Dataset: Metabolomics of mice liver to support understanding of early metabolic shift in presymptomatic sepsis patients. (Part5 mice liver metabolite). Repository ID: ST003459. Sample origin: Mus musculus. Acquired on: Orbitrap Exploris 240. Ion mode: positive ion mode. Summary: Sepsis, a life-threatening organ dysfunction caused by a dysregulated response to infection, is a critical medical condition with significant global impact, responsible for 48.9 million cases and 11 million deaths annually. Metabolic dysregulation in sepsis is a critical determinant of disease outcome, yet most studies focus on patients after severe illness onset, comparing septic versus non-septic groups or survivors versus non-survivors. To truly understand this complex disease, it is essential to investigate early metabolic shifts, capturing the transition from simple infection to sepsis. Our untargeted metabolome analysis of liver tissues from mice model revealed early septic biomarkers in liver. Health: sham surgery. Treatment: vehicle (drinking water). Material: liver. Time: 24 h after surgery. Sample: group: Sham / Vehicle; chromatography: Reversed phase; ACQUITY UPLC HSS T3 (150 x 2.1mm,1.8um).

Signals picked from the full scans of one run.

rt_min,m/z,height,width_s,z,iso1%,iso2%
6.63,761.780,2.4e5,2,-,-,-
6.63,755.057,2.0e5,3,3,123,-
6.63,617.814,2.0e5,3,2,55,-
6.63,213.160,1.6e5,7,-,-,-
6.63,567.297,1.3e5,3,-,-,-
6.63,111.080,1.2e5,13,-,-,-
6.63,209.079,1.1e5,4,-,-,-
6.63,462.291,1.1e5,3,-,-,-
6.63,765.702,1.0e5,3,-,-,-
6.64,399.128,4.2e5,3,-,-,-
6.64,831.416,3.9e5,3,-,-,-
6.64,831.217,3.6e5,3,-,-,-
6.64,831.617,3.4e5,3,-,-,-
6.64,831.818,3.3e5,3,-,-,-
6.64,474.288,2.6e5,5,-,-,-
6.64,514.981,2.5e5,3,3,96,-
6.64,771.063,2.0e5,3,3,73,-
6.64,453.756,1.5e5,3,-,-,-
6.64,358.244,1.3e5,6,-,-,-
6.64,623.841,8.8e4,3,-,-,-
6.66,377.146,7.2e5,3,-,-,-
6.66,578.358,6.8e5,3,3,99,-
6.66,328.223,5.0e5,3,-,-,-
6.66,675.387,4.5e5,3,3,91,-
6.66,237.105,2.7e5,4,-,-,-
6.66,699.404,2.7e5,3,2,67,-
6.66,334.223,2.6e5,3,-,-,-
6.66,262.165,2.5e5,3,-,-,-
6.66,608.297,2.4e5,3,-,-,-
6.66,770.897,1.7e5,5,3,139,-
6.66,608.346,1.1e5,3,-,-,-
6.67,316.223,8.2e5,5,1,17,-
6.67,338.205,4.7e5,4,-,-,-
6.67,853.476,4.4e5,3,2,112,-
6.67,599.980,4.2e5,3,3,101,-
6.67,225.121,3.7e5,3,-,-,-
6.67,604.985,3.4e5,3,3,89,-
6.67,203.139,2.7e5,3,-,-,-
6.67,779.904,1.6e5,3,2,78,-
6.67,160.133,1.5e5,4,-,-,-
